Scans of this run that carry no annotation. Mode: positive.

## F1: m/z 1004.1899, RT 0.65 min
195.872|648
322.090|252
343.698|465
424.923|221
477.243|320
502.447|297
623.809|343
658.841|168
674.701|236
729.634|214
736.832|282
752.933|297
783.990|236
787.325|275
826.879|221
826.919|343
828.860|198
842.937|221
851.769|374
857.691|290
867.813|320
872.826|267
926.030|252
943.999|999
944.991|366
945.984|214
946.033|267
947.000|328

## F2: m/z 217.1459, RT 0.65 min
113.974|537
157.092|999
161.097|629
171.967|869
175.974|685
177.116|241
185.025|777
187.120|592
191.991|592
195.950|426
207.003|869
215.088|685

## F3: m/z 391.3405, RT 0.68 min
149.022|999
153.193|365
165.035|206
167.036|380
178.201|460
198.849|285
207.101|95
253.085|254
262.992|444
267.126|238
290.747|380
292.848|293
304.060|420
311.166|270
311.302|214
327.177|285
329.171|373
331.181|301
332.123|293
336.083|389
347.193|246
363.288|254
365.084|293
368.980|182
371.188|278
373.096|254
376.157|293
389.188|333

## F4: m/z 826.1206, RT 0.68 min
130.071|845
196.045|615
205.093|250
230.134|192
323.095|691
454.369|711
497.553|864
516.817|999
538.779|653
541.790|691
559.861|711
614.739|480
675.363|269
676.615|538
677.568|288
680.995|500
693.514|730
693.629|672
730.957|500
735.925|653
736.812|576
738.000|634
741.517|672
775.717|480
812.814|787

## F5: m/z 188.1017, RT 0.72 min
100.933|286
102.088|161
110.974|126
113.966|377
115.060|342
116.957|224
117.061|426
118.067|272
128.955|391
143.072|419
144.081|468
145.086|307
145.105|307
145.932|468
145.960|245
146.060|999
151.027|349
168.995|300
171.055|230

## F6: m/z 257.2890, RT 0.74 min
100.935|901
113.959|311
125.098|819
145.125|639
165.056|704
167.069|688
182.122|98
202.968|884
214.074|835
215.927|541
218.928|557
222.013|770
223.054|655
237.062|655
237.120|999
240.152|622
255.243|573

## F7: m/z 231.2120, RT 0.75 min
85.033|704
85.091|229
138.852|704
141.069|606
144.957|688
145.007|197
151.042|524
157.974|508
158.968|475
160.969|639
162.117|852
183.111|704
187.927|540
187.990|999
190.959|622
192.988|639
202.064|655
219.046|279
229.122|639
229.152|737

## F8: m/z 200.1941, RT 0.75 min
96.965|271
130.970|228
131.980|350
132.021|93
140.981|392
152.965|300
156.965|300
158.006|171
158.960|999
159.008|293
159.968|107
163.061|114
171.126|357
180.146|86
182.996|271

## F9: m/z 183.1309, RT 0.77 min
78.971|119
97.973|243
104.879|66
107.072|300
114.956|203
123.086|159
124.052|190
125.988|212
126.966|93
141.958|999
143.087|177
143.960|217
147.000|239
148.980|181
158.976|150
159.973|203
161.045|177
167.064|119
167.105|217
170.060|80
181.074|168
181.143|146

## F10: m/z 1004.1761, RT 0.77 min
426.888|213
499.897|166
584.718|187
738.257|161
767.105|83
767.943|62
787.832|151
801.360|156
809.961|161
815.077|270
875.048|62
876.556|109
877.716|239
881.068|260
885.195|219
900.755|130
913.129|177
916.975|130
922.037|135
922.514|140
922.889|78
943.390|229
943.997|999
944.857|193
944.986|390
945.053|135
973.095|146
988.023|203

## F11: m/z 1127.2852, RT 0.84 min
155.141|185
163.211|925
188.074|833
205.098|814
413.272|518
523.949|444
533.139|629
567.792|611
572.057|537
677.969|703
701.752|166
808.812|629
837.497|500
853.755|851
894.276|943
899.388|314
913.171|796
920.781|555
922.017|999
942.125|796
945.010|684
957.233|759
974.212|888
1010.648|666
1017.516|721
1057.693|389
1072.030|481
1108.869|500

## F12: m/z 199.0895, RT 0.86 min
79.920|459
158.963|999
164.091|306
178.983|266
181.090|282
181.956|338
183.174|387
188.061|250
197.075|306
199.091|354

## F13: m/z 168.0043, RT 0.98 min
98.956|796
106.041|832
110.976|666
126.959|611
130.010|796
135.042|814
142.049|574
147.969|722
149.967|962
150.873|444
150.964|666
151.093|684
151.938|759
151.970|869
157.027|999
166.068|888
166.087|906

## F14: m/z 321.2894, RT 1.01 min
131.001|871
172.030|850
189.083|913
199.010|956
201.124|935
228.971|467
239.128|808
259.934|850
265.059|637
267.058|913
295.921|999
300.915|553

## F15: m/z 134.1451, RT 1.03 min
91.020|613
91.976|409
113.945|465
113.962|590
113.985|204
115.094|420
115.154|68
115.969|511
116.070|443
116.950|420
128.969|534
132.074|477
132.102|999

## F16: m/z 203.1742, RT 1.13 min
112.934|325
118.068|949
119.075|391
128.953|450
130.067|375
132.079|341
143.064|325
144.080|183
146.061|450
150.839|208
161.912|308
162.006|341
163.939|383
170.913|308
184.977|233
185.153|308
186.961|350
188.072|999
189.067|316
200.986|250

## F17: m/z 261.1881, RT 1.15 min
118.085|925
131.006|647
132.104|703
136.973|610
141.966|666
167.085|795
172.911|999
174.992|758
182.015|388
209.114|666
213.246|241
214.990|684
223.082|981
223.147|259
244.114|703
245.007|703
245.116|518
246.067|795

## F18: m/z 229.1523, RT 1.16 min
114.971|478
128.985|446
144.960|999
151.045|457
153.981|414
157.987|468
158.044|563
158.956|500
159.962|414
160.946|383
163.939|436
163.964|521
166.109|478
167.067|425
167.126|542
168.084|489
180.994|414
181.053|521
184.180|393
186.958|542
186.982|393
187.969|510
188.078|446
191.174|468
191.939|436
193.158|468
212.117|457
221.965|627

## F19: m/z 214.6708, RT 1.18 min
111.117|839
125.984|719
128.953|959
142.052|799
157.105|719
172.950|999
180.958|100
184.934|879
192.952|719
195.003|839
198.148|639
213.071|619
213.156|879

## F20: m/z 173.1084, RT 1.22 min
102.090|483
107.000|560
114.097|472
123.081|318
148.980|505
152.935|406
154.966|549
156.101|362
156.965|351
171.063|999

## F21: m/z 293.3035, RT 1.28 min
81.886|120
81.955|120
99.011|87
121.020|94
124.052|113
134.950|129
136.073|105
140.102|122
142.130|74
158.116|85
160.133|999
161.138|107
169.019|111
180.079|107
182.912|85
193.192|96
203.995|83
235.002|81
235.172|79
246.985|124
250.982|96
272.930|131
273.213|87
273.249|83
275.226|98
276.210|85
291.183|105
291.227|98

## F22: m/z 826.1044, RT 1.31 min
399.896|309
404.897|363
450.047|836
572.814|418
583.915|600
596.055|854
731.369|636
750.978|999
757.409|254
823.277|745

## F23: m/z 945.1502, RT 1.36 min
148.042|863
287.722|114
547.243|681
601.923|636
619.937|704
657.404|522
671.869|590
697.751|999
701.899|522
732.839|613
750.145|590
784.868|999
820.892|908
823.528|704
839.830|636
842.675|704
887.795|863
894.995|840
920.514|477

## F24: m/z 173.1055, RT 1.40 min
91.860|500
92.001|128
106.993|571
114.089|885
132.005|999
141.959|457
150.009|457
153.958|571
155.071|457
156.898|400
158.001|757
171.035|642

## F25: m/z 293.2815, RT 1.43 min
153.069|167
160.133|999
166.083|135
177.995|103
182.098|167
183.176|60
206.919|64
216.940|187
218.928|163
231.065|115
245.880|171
246.033|100
273.202|127
291.169|119

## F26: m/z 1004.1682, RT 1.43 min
195.028|31
269.206|102
302.218|261
515.905|195
565.651|123
605.708|31
618.858|102
624.384|61
667.863|174
725.484|31
778.710|51
782.357|31
822.758|118
850.096|277
901.042|128
914.957|159
940.752|128
943.494|56
943.991|999
944.148|159
944.197|102
945.002|292
945.995|215
947.005|56
949.603|67

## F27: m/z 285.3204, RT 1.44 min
113.061|633
131.002|649
149.133|766
158.943|616
170.144|333
181.090|999
181.985|466
199.167|749
225.107|749
229.209|200
243.235|782
244.932|682
248.244|316
251.237|549
252.921|733
262.835|999
267.182|782

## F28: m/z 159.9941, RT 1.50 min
86.863|327
97.970|999
114.999|423
116.111|519
118.031|528
125.986|423
128.947|346
141.959|432
149.010|327
158.117|327

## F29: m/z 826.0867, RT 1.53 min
236.230|653
246.970|615
408.807|615
419.220|96
419.901|768
476.073|826
534.037|480
627.029|596
652.066|999
674.970|596
692.409|942
715.871|423
728.506|634
746.869|692
782.026|519
785.585|807
821.998|519

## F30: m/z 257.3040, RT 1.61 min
117.093|643
117.964|457
168.033|931
179.800|626
181.077|677
186.890|457
211.003|762
211.096|322
221.033|864
237.216|660
239.148|999
242.888|575
244.830|728

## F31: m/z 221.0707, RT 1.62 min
97.102|321
105.032|408
108.105|443
111.045|356
131.885|530
141.162|348
141.957|999
142.924|365
157.994|200
178.979|356
187.018|374
194.054|565
196.931|87
205.160|321
209.155|521
213.985|365

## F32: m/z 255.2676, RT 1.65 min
78.989|637
121.950|517
127.074|655
131.000|775
163.155|517
193.118|810
197.076|775
213.929|689
216.981|672
223.109|999
235.048|603
237.216|396
240.148|344
253.121|534

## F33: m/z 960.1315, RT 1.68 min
135.004|563
245.977|999
388.426|781
391.940|763
429.916|109
517.838|781
581.328|654
618.051|91
652.849|636
657.243|708
659.832|491
750.659|672
755.425|91
787.019|309
932.606|545

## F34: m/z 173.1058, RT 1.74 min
117.878|981
138.870|89
146.119|945
152.963|178
154.960|464
155.069|571
158.007|803
158.082|767
171.064|999

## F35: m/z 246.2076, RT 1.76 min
142.971|848
146.994|980
178.205|283
187.097|999
192.034|829
198.010|961
201.043|584
201.071|829
203.022|678
208.988|791
209.947|603
214.970|452
216.135|867
217.134|528
221.895|811
228.906|641
244.152|961

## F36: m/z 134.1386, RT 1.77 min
102.012|491
112.968|237
113.962|999
113.979|415
114.100|390
116.004|322
116.019|406
116.111|229

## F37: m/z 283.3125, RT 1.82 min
95.101|966
116.964|699
167.206|999
191.119|633
192.080|716
193.999|533
215.008|733
217.061|782
221.027|516
223.094|999
224.114|882
225.102|516
229.958|766
236.001|816
239.148|782
243.242|733
248.248|516
257.247|483
265.251|333
266.033|233
281.004|350
281.131|766

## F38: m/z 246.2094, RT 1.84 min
128.949|528
131.007|904
166.990|999
174.971|697
183.059|735
204.923|697
206.965|339
207.959|226
226.160|848
244.099|659

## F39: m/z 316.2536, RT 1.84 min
89.010|517
115.095|999
149.068|793
166.977|483
213.066|224
216.033|895
224.112|241
228.975|448
238.106|586
239.890|586
254.024|620
260.053|827
265.138|620
271.067|551
291.949|775
314.211|655
314.302|483

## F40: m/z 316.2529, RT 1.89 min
99.043|596
102.106|947
173.868|999
175.918|421
232.123|561
269.076|771
273.043|754
275.164|526
279.050|771
285.942|631
299.249|456
314.204|614

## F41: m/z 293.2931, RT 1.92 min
115.056|311
120.083|263
123.042|419
124.104|257
131.002|305
139.036|784
140.041|299
140.126|317
145.015|275
147.048|275
153.052|269
160.090|275
160.133|999
161.103|251
161.136|269
163.073|293
165.054|287
166.099|209
169.050|191
205.913|239
222.031|275
240.830|191
249.076|233
251.109|209
273.077|377
274.231|275
291.096|227
291.778|203

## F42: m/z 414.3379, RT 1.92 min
161.976|218
170.193|527
182.040|999
246.158|835
261.065|835
280.221|563
286.016|980
293.174|908
312.921|545
316.008|163
323.090|508
323.258|218
352.895|744
355.243|454
371.229|944
384.319|817
388.281|744
388.952|654
411.335|599
412.311|309
412.371|581

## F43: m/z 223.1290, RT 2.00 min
100.932|721
101.917|671
103.059|622
111.968|721
115.976|639
123.986|622
124.008|147
134.943|164
159.974|557
182.991|819
200.992|721
201.198|246
204.098|524
204.926|524
205.091|655
205.151|999
207.985|573
212.755|491
218.064|655
223.129|197

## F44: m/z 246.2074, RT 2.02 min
87.970|610
126.959|762
139.037|762
159.099|610
162.120|745
165.006|440
170.970|627
171.121|965
186.031|847
187.097|644
189.103|559
191.025|627
203.036|999
225.137|474
226.057|762
229.110|677

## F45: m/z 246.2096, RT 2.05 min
140.975|333
142.923|604
155.037|604
186.822|832
187.064|999
187.100|978
188.097|270
189.138|166
207.027|791
211.090|708
211.136|604
239.036|686
241.819|666
244.117|312

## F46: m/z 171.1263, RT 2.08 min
110.976|623
116.974|482
122.097|446
128.985|576
130.008|999
132.007|270
144.101|505
146.914|247
151.076|564
154.122|599

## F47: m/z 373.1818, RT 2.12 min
151.938|106
244.159|999
258.859|744
267.991|637
271.799|914
282.067|999
302.103|914
319.233|234
329.272|425
341.165|914
343.942|829
347.049|574
366.153|234
371.119|680

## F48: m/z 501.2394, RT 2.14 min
131.934|684
137.054|719
154.044|596
180.968|684
181.097|579
201.122|614
216.007|701
273.109|736
295.119|894
308.156|999
320.392|666
353.303|789
356.064|806
364.194|824
369.112|666
369.981|596
371.022|912
377.068|614
380.029|719
383.887|841
397.204|789
400.793|806
413.269|859
422.960|666
437.836|912
441.223|684
473.775|614
496.035|772

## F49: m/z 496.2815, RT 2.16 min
109.066|337
131.835|294
133.054|515
153.055|379
154.064|368
170.057|431
179.059|431
181.051|421
185.083|999
197.080|452
198.053|337
199.143|473
227.092|463
246.009|452
279.043|389
281.094|358
282.093|284
294.907|347
299.115|421
314.941|421
317.130|526
323.147|368
335.168|389
347.134|421
356.001|515
438.490|294
449.115|379
454.940|400

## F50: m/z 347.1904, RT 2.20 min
80.875|120
89.930|153
92.930|145
97.029|171
101.064|167
111.046|174
123.006|171
125.060|167
126.067|174
127.041|164
131.076|127
139.041|189
153.055|287
154.064|156
155.031|145
155.137|47
159.917|145
170.057|156
177.111|138
184.897|142
185.081|999
185.111|211
186.086|309
195.925|182
236.916|171
272.915|156
311.125|109
322.036|69

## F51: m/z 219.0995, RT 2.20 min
131.963|326
141.094|442
153.945|105
160.980|484
162.978|558
171.034|589
179.051|421
181.065|400
186.932|379
195.944|494
196.011|168
203.043|473
205.828|53
217.106|999

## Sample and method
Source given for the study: Homo sapiens
Acquired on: maXis
Dataset: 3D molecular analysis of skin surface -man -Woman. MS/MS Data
